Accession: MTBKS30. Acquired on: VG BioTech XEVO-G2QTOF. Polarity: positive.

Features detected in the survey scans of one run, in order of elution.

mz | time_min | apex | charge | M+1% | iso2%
453.264 | 5.38 | 8.6e2 | 1 | 27 | -
187.097 | 5.38 | 6.9e2 | - | - | -
267.177 | 5.38 | 4.7e2 | - | - | -
483.304 | 5.39 | 5.8e2 | - | - | -
590.284 | 5.39 | 5.1e2 | - | - | -
435.255 | 5.39 | 8.7e2 | - | - | -
740.342 | 5.39 | 7.5e2 | - | - | -
552.245 | 5.39 | 6.8e2 | - | - | -
311.196 | 5.39 | 3.5e2 | - | - | -
285.184 | 5.39 | 6.4e2 | - | - | -
740.327 | 5.39 | 6.4e2 | - | - | -
442.269 | 5.39 | 4.6e2 | - | - | -
257.191 | 5.39 | 4.3e2 | - | - | -
569.250 | 5.40 | 5.2e2 | 1 | 37 | -
619.270 | 5.40 | 3.5e2 | - | - | -
590.278 | 5.40 | 6.9e2 | - | - | -
569.236 | 5.40 | 5.1e2 | - | - | -
463.194 | 5.40 | 4.1e2 | - | - | -
267.172 | 5.40 | 4.2e2 | - | - | -
490.291 | 5.40 | 4.0e2 | - | - | -
533.220 | 5.40 | 6.3e2 | - | - | -
584.217 | 5.40 | 5.8e2 | - | - | -
443.283 | 5.40 | 6.4e2 | - | - | -
785.414 | 5.40 | 4.1e2 | - | - | -
558.293 | 5.41 | 6.4e2 | - | - | -
255.213 | 5.41 | 3.5e2 | - | - | -
590.288 | 5.41 | 5.6e2 | 1 | 33 | -
739.323 | 5.41 | 9.3e2 | - | - | -
422.197 | 5.41 | 7.0e2 | 1 | 27 | -
559.292 | 5.41 | 4.0e2 | - | - | -
719.311 | 5.42 | 4.0e2 | - | - | -
547.251 | 5.42 | 7.1e2 | - | - | -
805.341 | 5.42 | 8.7e2 | - | - | -
709.317 | 5.42 | 4.6e2 | - | - | -
739.347 | 5.43 | 9.2e2 | - | - | -
422.201 | 5.43 | 9.1e2 | 1 | 40 | -
551.233 | 5.43 | 6.3e2 | 1 | 41 | -
548.258 | 5.43 | 3.7e2 | - | - | -
112.017 | 5.43 | 4.9e2 | - | - | -
619.281 | 5.43 | 3.6e2 | - | - | -
547.257 | 5.44 | 8.5e2 | - | - | -
501.319 | 5.44 | 5.1e2 | - | - | -
205.070 | 5.44 | 4.6e2 | - | - | -
709.378 | 5.44 | 4.2e2 | - | - | -
110.020 | 5.44 | 3.9e2 | - | - | -
255.210 | 5.44 | 3.8e2 | - | - | -
128.951 | 5.44 | 3.6e2 | - | - | -
177.055 | 5.44 | 4.5e2 | - | - | -
127.039 | 5.44 | 3.9e2 | - | - | -
610.317 | 5.44 | 3.8e2 | - | - | -
130.966 | 5.44 | 3.5e2 | - | - | -
547.248 | 5.45 | 7.7e2 | - | - | -
768.380 | 5.45 | 6.1e2 | - | - | -
483.314 | 5.45 | 7.6e2 | 1 | 35 | -
784.392 | 5.45 | 5.0e2 | - | - | -
173.154 | 5.45 | 3.9e2 | - | - | -
784.412 | 5.45 | 4.4e2 | - | - | -
487.199 | 5.46 | 9.6e2 | - | - | -
424.297 | 5.46 | 5.1e2 | - | - | -
408.252 | 5.46 | 4.7e2 | - | - | -
552.244 | 5.46 | 4.6e2 | - | - | -
738.355 | 5.46 | 4.1e2 | - | - | -
738.328 | 5.47 | 6.9e2 | - | - | -
442.301 | 5.47 | 4.8e2 | - | - | -
454.268 | 5.47 | 4.3e2 | - | - | -
424.282 | 5.47 | 3.6e2 | - | - | -
583.224 | 5.47 | 3.6e2 | - | - | -
467.276 | 5.47 | 3.5e2 | - | - | -
709.307 | 5.47 | 4.7e2 | - | - | -
366.143 | 5.47 | 4.1e2 | - | - | -
575.285 | 5.48 | 6.7e2 | - | - | -
467.239 | 5.48 | 4.2e2 | - | - | -
547.265 | 5.48 | 4.9e2 | - | - | -
265.196 | 5.48 | 4.6e2 | - | - | -
293.192 | 5.48 | 5.0e2 | - | - | -
569.230 | 5.48 | 3.7e2 | - | - | -
552.233 | 5.48 | 7.7e2 | - | - | -
547.248 | 5.48 | 7.1e2 | - | - | -
285.184 | 5.48 | 5.8e2 | - | - | -
267.175 | 5.48 | 5.2e2 | - | - | -
410.174 | 5.48 | 3.6e2 | - | - | -
391.161 | 5.48 | 5.6e2 | - | - | -
311.201 | 5.48 | 9.4e2 | - | - | -
441.303 | 5.48 | 6.9e2 | - | - | -
239.180 | 5.48 | 6.8e2 | - | - | -
471.271 | 5.48 | 4.7e2 | - | - | -
576.295 | 5.49 | 5.0e2 | - | - | -
177.055 | 5.49 | 3.7e2 | - | - | -
594.292 | 5.49 | 5.6e2 | - | - | -
575.300 | 5.49 | 4.8e2 | - | - | -
565.210 | 5.49 | 6.1e2 | - | - | -
391.155 | 5.49 | 5.3e2 | - | - | -
285.187 | 5.49 | 5.1e2 | - | - | -
443.312 | 5.49 | 4.6e2 | - | - | -
423.293 | 5.49 | 4.8e2 | - | - | -
549.207 | 5.49 | 4.2e2 | - | - | -
449.227 | 5.49 | 3.6e2 | - | - | -
293.190 | 5.50 | 6.2e2 | 1 | 18 | -
499.301 | 5.50 | 4.1e2 | - | - | -
575.289 | 5.50 | 7.0e2 | - | - | -
265.191 | 5.50 | 3.8e2 | - | - | -
454.265 | 5.50 | 3.9e2 | - | - | -
170.088 | 5.50 | 4.0e2 | - | - | -
593.291 | 5.50 | 9.1e2 | - | - | -
158.005 | 5.50 | 3.7e2 | - | - | -
560.311 | 5.51 | 6.8e2 | 1 | 39 | -
565.201 | 5.51 | 5.2e2 | - | - | -
453.257 | 5.51 | 6.8e2 | - | - | -
239.182 | 5.51 | 3.9e2 | - | - | -
529.187 | 5.51 | 3.6e2 | - | - | -
585.218 | 5.52 | 6.7e2 | - | - | -
453.263 | 5.52 | 9.5e2 | - | - | -
449.244 | 5.52 | 5.3e2 | - | - | -
618.256 | 5.52 | 5.0e2 | - | - | -
524.254 | 5.52 | 5.4e2 | - | - | -
549.206 | 5.52 | 6.3e2 | - | - | -
451.250 | 5.52 | 4.9e2 | - | - | -
567.216 | 5.52 | 4.6e2 | - | - | -
1123.495 | 5.52 | 3.9e2 | - | - | -
549.217 | 5.53 | 5.7e2 | 1 | 51 | -
1103.518 | 5.53 | 3.5e2 | - | - | -
1183.451 | 5.53 | 7.2e2 | - | - | -
618.269 | 5.53 | 6.4e2 | - | - | -
524.260 | 5.53 | 6.0e2 | - | - | -
259.208 | 5.53 | 4.2e2 | - | - | -
450.228 | 5.53 | 4.1e2 | - | - | -
125.060 | 5.54 | 4.8e2 | - | - | -
487.254 | 5.54 | 4.5e2 | - | - | -
171.096 | 5.54 | 3.5e2 | - | - | -
574.283 | 5.54 | 5.3e2 | - | - | -
737.340 | 5.54 | 5.2e2 | - | - | -
567.228 | 5.54 | 3.7e2 | - | - | -
505.263 | 5.54 | 6.6e2 | 1 | 18 | -
453.261 | 5.54 | 4.2e2 | - | - | -
586.238 | 5.54 | 5.0e2 | - | - | -
487.263 | 5.54 | 6.2e2 | - | - | -
451.247 | 5.54 | 5.1e2 | 1 | 41 | -
469.257 | 5.54 | 4.6e2 | - | - | -
1152.967 | 5.54 | 4.0e2 | - | - | -
586.226 | 5.55 | 8.6e2 | - | - | -
1104.501 | 5.55 | 8.5e2 | - | - | -
450.242 | 5.55 | 7.8e2 | - | - | -
1087.476 | 5.55 | 5.4e2 | 1 | 38 | -
1202.968 | 5.55 | 4.0e2 | - | - | -
1184.947 | 5.55 | 3.5e2 | 2 | 219 | -
505.273 | 5.55 | 8.3e2 | - | - | -
1041.551 | 5.55 | 4.7e2 | - | - | -
549.198 | 5.55 | 3.9e2 | - | - | -
109.065 | 5.55 | 3.9e2 | - | - | -
529.189 | 5.55 | 6.5e2 | - | - | -
567.219 | 5.55 | 6.0e2 | - | - | -
1123.529 | 5.55 | 5.1e2 | - | - | -
95.086 | 5.55 | 4.6e2 | - | - | -
1105.480 | 5.55 | 4.3e2 | - | - | -
1192.451 | 5.55 | 5.2e2 | - | - | -
586.207 | 5.55 | 4.1e2 | - | - | -
1201.929 | 5.55 | 3.5e2 | - | - | -
299.165 | 5.56 | 9.9e2 | - | - | -
1067.470 | 5.56 | 6.4e2 | 1 | 64 | -
1166.462 | 5.56 | 5.9e2 | - | - | -
1124.502 | 5.56 | 5.8e2 | - | - | -
586.236 | 5.56 | 5.0e2 | - | - | -
107.085 | 5.56 | 6.6e2 | - | - | -
151.076 | 5.56 | 7.4e2 | 1 | 13 | -
526.266 | 5.56 | 4.3e2 | - | - | -
281.154 | 5.56 | 5.4e2 | - | - | -
1192.436 | 5.56 | 5.2e2 | - | - | -
1186.460 | 5.56 | 3.5e2 | - | - | -
1201.948 | 5.56 | 7.5e2 | 1 | 56 | 19
1067.454 | 5.56 | 6.0e2 | - | - | -
431.221 | 5.57 | 1.0e3 | - | - | -
1192.955 | 5.57 | 6.0e2 | 2 | 105 | -
1192.974 | 5.57 | 6.1e2 | - | - | -
1161.471 | 5.57 | 4.6e2 | 1 | 91 | -
618.257 | 5.57 | 9.8e2 | - | - | -
450.236 | 5.57 | 9.6e2 | - | - | -
639.190 | 5.57 | 8.8e2 | - | - | -
317.174 | 5.57 | 8.5e2 | - | - | -
171.092 | 5.57 | 7.1e2 | - | - | -
549.210 | 5.57 | 4.1e2 | - | - | -
1152.464 | 5.57 | 4.0e2 | 1 | 89 | -
413.213 | 5.58 | 3.8e2 | - | - | -
398.134 | 5.58 | 5.0e2 | - | - | -
1167.418 | 5.58 | 4.0e2 | - | - | -
1193.966 | 5.58 | 3.9e2 | - | - | -
1185.483 | 5.58 | 3.9e2 | - | - | -
487.260 | 5.58 | 7.2e2 | - | - | -
524.265 | 5.58 | 6.7e2 | - | - | -
469.258 | 5.58 | 4.1e2 | - | - | -
1087.485 | 5.59 | 6.0e2 | - | - | -
1103.460 | 5.59 | 6.0e2 | - | - | -
526.277 | 5.59 | 5.0e2 | - | - | -
567.226 | 5.59 | 4.3e2 | - | - | -
1087.502 | 5.59 | 3.5e2 | - | - | -
567.206 | 5.59 | 4.8e2 | - | - | -
618.263 | 5.59 | 7.8e2 | - | - | -
259.205 | 5.59 | 4.6e2 | - | - | -
586.219 | 5.60 | 5.6e2 | - | - | -
1085.449 | 5.60 | 5.3e2 | - | - | -
524.259 | 5.60 | 4.9e2 | - | - | -
1104.520 | 5.60 | 3.5e2 | - | - | -
567.216 | 5.60 | 4.3e2 | - | - | -
586.234 | 5.61 | 4.5e2 | - | - | -
618.246 | 5.61 | 3.9e2 | - | - | -
547.254 | 5.61 | 4.9e2 | 1 | 44 | -
586.224 | 5.61 | 3.6e2 | - | - | -
551.225 | 5.62 | 4.7e2 | - | - | -
423.298 | 5.62 | 5.1e2 | - | - | -
1122.487 | 5.62 | 4.0e2 | - | - | -
574.285 | 5.62 | 3.9e2 | - | - | -
229.180 | 5.63 | 3.8e2 | - | - | -
486.266 | 5.63 | 6.3e2 | - | - | -
449.242 | 5.63 | 4.6e2 | - | - | -
618.255 | 5.63 | 4.0e2 | - | - | -
596.242 | 5.64 | 7.5e2 | - | - | -
551.233 | 5.64 | 5.3e2 | - | - | -
483.313 | 5.64 | 7.5e2 | - | - | -
594.242 | 5.64 | 4.8e2 | - | - | -
574.281 | 5.64 | 4.3e2 | - | - | -
127.038 | 5.64 | 3.9e2 | - | - | -
722.336 | 5.64 | 3.5e2 | - | - | -
405.280 | 5.64 | 8.6e2 | 1 | 39 | -
592.295 | 5.64 | 4.5e2 | - | - | -
186.957 | 5.65 | 4.0e2 | - | - | -
187.060 | 5.65 | 4.1e2 | - | - | -
525.271 | 5.66 | 4.1e2 | - | - | -
576.307 | 5.66 | 4.2e2 | - | - | -
576.294 | 5.67 | 7.0e2 | 1 | 43 | -
139.111 | 5.67 | 3.8e2 | - | - | -
595.250 | 5.67 | 9.9e2 | - | - | -
158.002 | 5.67 | 4.7e2 | - | - | -
205.071 | 5.67 | 4.3e2 | - | - | -
485.264 | 5.67 | 5.6e2 | - | - | -
406.204 | 5.67 | 5.6e2 | - | - | -
503.255 | 5.67 | 3.6e2 | - | - | -
425.300 | 5.68 | 3.7e2 | - | - | -
525.268 | 5.68 | 6.4e2 | - | - | -
405.281 | 5.68 | 5.8e2 | - | - | -
128.951 | 5.68 | 3.8e2 | - | - | -
576.300 | 5.68 | 6.4e2 | 1 | 35 | -
130.007 | 5.68 | 3.5e2 | - | - | -
407.294 | 5.68 | 5.2e2 | 1 | 23 | -
425.306 | 5.68 | 3.9e2 | - | - | -
459.160 | 5.68 | 4.6e2 | - | - | -
576.310 | 5.69 | 4.4e2 | - | - | -
153.126 | 5.70 | 4.0e2 | - | - | -
139.114 | 5.70 | 3.6e2 | - | - | -
548.322 | 5.70 | 4.6e2 | 1 | 31 | -
520.295 | 5.70 | 4.6e2 | - | - | -
405.277 | 5.71 | 5.1e2 | - | - | -
486.258 | 5.71 | 3.8e2 | - | - | -
767.407 | 5.71 | 3.7e2 | - | - | -
524.265 | 5.71 | 3.5e2 | - | - | -
423.291 | 5.71 | 9.6e2 | - | - | -
707.364 | 5.71 | 5.9e2 | 1 | 54 | -
569.233 | 5.71 | 4.1e2 | - | - | -
536.229 | 5.71 | 3.8e2 | - | - | -
1169.471 | 5.72 | 8.9e2 | - | - | -
533.217 | 5.72 | 6.1e2 | - | - | -
568.219 | 5.72 | 4.2e2 | - | - | -
551.226 | 5.72 | 3.6e2 | - | - | -
1087.489 | 5.72 | 9.2e2 | 1 | 59 | -
365.142 | 5.72 | 8.4e2 | - | - | -
551.284 | 5.72 | 4.6e2 | - | - | -
1089.511 | 5.72 | 9.8e2 | 1 | 41 | 23
525.269 | 5.72 | 9.5e2 | - | - | -
551.233 | 5.72 | 4.4e2 | - | - | -
1170.446 | 5.72 | 4.2e2 | - | - | -
1071.502 | 5.72 | 8.0e2 | - | - | -
433.237 | 5.72 | 7.9e2 | - | - | -
549.215 | 5.74 | 9.8e2 | - | - | -
1169.458 | 5.74 | 9.2e2 | 1 | 102 | 40
531.203 | 5.74 | 8.5e2 | 1 | 53 | -
1071.490 | 5.74 | 6.6e2 | 1 | 93 | -
381.133 | 5.74 | 4.5e2 | - | - | -
283.171 | 5.75 | 8.9e2 | 1 | 16 | -
767.383 | 5.75 | 4.9e2 | 1 | 44 | -
602.267 | 5.75 | 4.2e2 | - | - | -
623.192 | 5.75 | 4.1e2 | 1 | 29 | -
568.243 | 5.75 | 5.7e2 | - | - | -
139.112 | 5.75 | 3.7e2 | - | - | -
158.000 | 5.75 | 3.5e2 | - | - | -
470.273 | 5.76 | 6.3e2 | - | - | -
423.286 | 5.76 | 4.3e2 | - | - | -
531.210 | 5.76 | 5.4e2 | - | - | -
441.299 | 5.76 | 1.0e3 | - | - | -
158.961 | 5.78 | 8.9e2 | - | - | -
158.003 | 5.78 | 7.1e2 | - | - | -
112.018 | 5.78 | 6.0e2 | - | - | -
169.977 | 5.78 | 4.1e2 | - | - | -
110.020 | 5.79 | 3.9e2 | - | - | -
550.233 | 5.80 | 3.8e2 | - | - | -
1054.477 | 5.80 | 3.7e2 | - | - | -
624.190 | 5.80 | 3.7e2 | - | - | -
1071.508 | 5.81 | 9.2e2 | - | - | -
1151.468 | 5.81 | 9.4e2 | - | - | -
171.101 | 5.81 | 8.2e2 | 1 | 14 | -
630.309 | 5.81 | 3.5e2 | - | - | -
1135.443 | 5.81 | 5.5e2 | - | - | -
551.238 | 5.82 | 3.7e2 | - | - | -
1055.505 | 5.82 | 6.4e2 | - | - | -
1037.495 | 5.82 | 6.3e2 | - | - | -
171.091 | 5.82 | 4.9e2 | - | - | -
514.315 | 5.82 | 3.6e2 | - | - | -
301.179 | 5.82 | 8.8e2 | - | - | -
151.075 | 5.82 | 5.2e2 | - | - | -
471.262 | 5.82 | 5.4e2 | 1 | 17 | -
623.191 | 5.82 | 6.8e2 | - | - | -
612.287 | 5.82 | 5.7e2 | 1 | 27 | -
1056.492 | 5.82 | 3.9e2 | - | - | -
603.269 | 5.83 | 3.8e2 | - | - | -
605.185 | 5.83 | 3.6e2 | - | - | -
973.544 | 5.83 | 4.9e2 | - | - | -
1160.972 | 5.83 | 4.3e2 | - | - | -
397.215 | 5.83 | 3.7e2 | - | - | -
171.094 | 5.83 | 9.5e2 | - | - | -
1115.416 | 5.83 | 6.2e2 | - | - | -
1098.417 | 5.83 | 3.9e2 | - | - | -
1116.438 | 5.83 | 6.5e2 | 1 | 36 | -
534.207 | 5.83 | 3.7e2 | - | - | -
151.076 | 5.84 | 6.7e2 | - | - | -
125.059 | 5.84 | 4.8e2 | - | - | -
919.490 | 5.84 | 4.3e2 | - | - | -
1097.420 | 5.84 | 9.2e2 | 1 | 72 | 17
1169.974 | 5.84 | 8.6e2 | - | - | -
965.373 | 5.84 | 3.7e2 | - | - | -
1154.460 | 5.84 | 6.4e2 | - | - | -
514.195 | 5.84 | 4.5e2 | 1 | 34 | -
999.471 | 5.84 | 3.9e2 | 1 | 79 | 64
974.521 | 5.84 | 4.4e2 | - | - | -
937.503 | 5.85 | 8.2e2 | - | - | -
999.456 | 5.85 | 6.0e2 | 1 | 51 | 42
283.179 | 5.85 | 5.5e2 | - | - | -
919.503 | 5.85 | 4.5e2 | 1 | 68 | 31
1414.081 | 5.85 | 4.4e2 | - | - | -
1018.434 | 5.85 | 4.0e2 | - | - | -
382.139 | 5.85 | 9.3e2 | 1 | 36 | -
974.534 | 5.85 | 7.6e2 | - | - | -
956.527 | 5.85 | 5.2e2 | - | - | -
1116.461 | 5.85 | 4.2e2 | - | - | -
938.494 | 5.85 | 4.1e2 | - | - | -
297.183 | 5.85 | 3.8e2 | - | - | -
1115.433 | 5.85 | 9.8e2 | - | - | -
999.442 | 5.85 | 4.9e2 | - | - | -
1413.606 | 5.85 | 4.5e2 | 1 | 53 | -
1169.992 | 5.85 | 4.4e2 | - | - | -
434.240 | 5.85 | 1.0e3 | - | - | -
630.303 | 5.85 | 6.2e2 | - | - | -
1155.449 | 5.85 | 4.2e2 | - | - | -
1160.463 | 5.85 | 3.9e2 | - | - | -
991.539 | 5.85 | 5.0e2 | - | - | -
920.515 | 5.85 | 3.8e2 | - | - | -
1092.549 | 5.85 | 3.5e2 | - | - | -
1404.584 | 5.85 | 4.6e2 | - | - | -
983.379 | 5.85 | 4.0e2 | - | - | -
1404.093 | 5.86 | 6.5e2 | 1 | 44 | -
1097.437 | 5.86 | 6.0e2 | - | - | -
937.517 | 5.86 | 7.6e2 | - | - | -
938.507 | 5.86 | 5.1e2 | - | - | -
965.358 | 5.86 | 4.6e2 | - | - | -
265.158 | 5.86 | 1.0e3 | - | - | -
95.085 | 5.86 | 5.6e2 | - | - | -
471.262 | 5.86 | 5.4e2 | - | - | -
603.268 | 5.86 | 3.6e2 | - | - | -
1136.449 | 5.86 | 3.5e2 | - | - | -
488.281 | 5.86 | 9.5e2 | - | - | -
107.085 | 5.86 | 7.6e2 | - | - | -
1115.416 | 5.86 | 5.5e2 | - | - | -
1403.592 | 5.86 | 3.5e2 | - | - | -
1169.969 | 5.86 | 8.3e2 | 1 | 77 | -
1154.474 | 5.86 | 4.8e2 | 1 | 51 | -
1160.957 | 5.86 | 4.2e2 | 2 | 109 | -
736.307 | 5.87 | 7.5e2 | - | - | -
956.536 | 5.87 | 4.1e2 | - | - | -
1414.101 | 5.87 | 4.0e2 | - | - | -
551.219 | 5.87 | 1.0e3 | - | - | -
1412.597 | 5.87 | 3.8e2 | 2 | 148 | -
920.497 | 5.87 | 3.7e2 | - | - | -
363.122 | 5.87 | 4.5e2 | - | - | -
1462.566 | 5.87 | 3.5e2 | - | - | -
937.508 | 5.87 | 6.3e2 | - | - | -
983.361 | 5.87 | 3.6e2 | - | - | -
955.514 | 5.87 | 6.5e2 | - | - | -
1154.446 | 5.87 | 5.8e2 | - | - | -
284.173 | 5.87 | 5.1e2 | - | - | -
265.161 | 5.88 | 7.3e2 | - | - | -
955.537 | 5.88 | 5.6e2 | - | - | -
1136.429 | 5.88 | 4.7e2 | - | - | -
919.490 | 5.88 | 5.1e2 | - | - | -
1462.071 | 5.88 | 4.0e2 | 1 | 74 | -
1453.063 | 5.88 | 3.9e2 | - | - | -
956.511 | 5.88 | 3.8e2 | - | - | -
151.075 | 5.88 | 8.9e2 | - | - | -
623.196 | 5.88 | 8.5e2 | - | - | -
1404.569 | 5.88 | 4.3e2 | - | - | -
416.220 | 5.88 | 3.9e2 | - | - | -
1055.475 | 5.89 | 9.7e2 | - | - | -
1154.466 | 5.89 | 5.3e2 | - | - | -
1135.481 | 5.89 | 3.5e2 | - | - | -
1036.506 | 5.89 | 6.3e2 | - | - | -
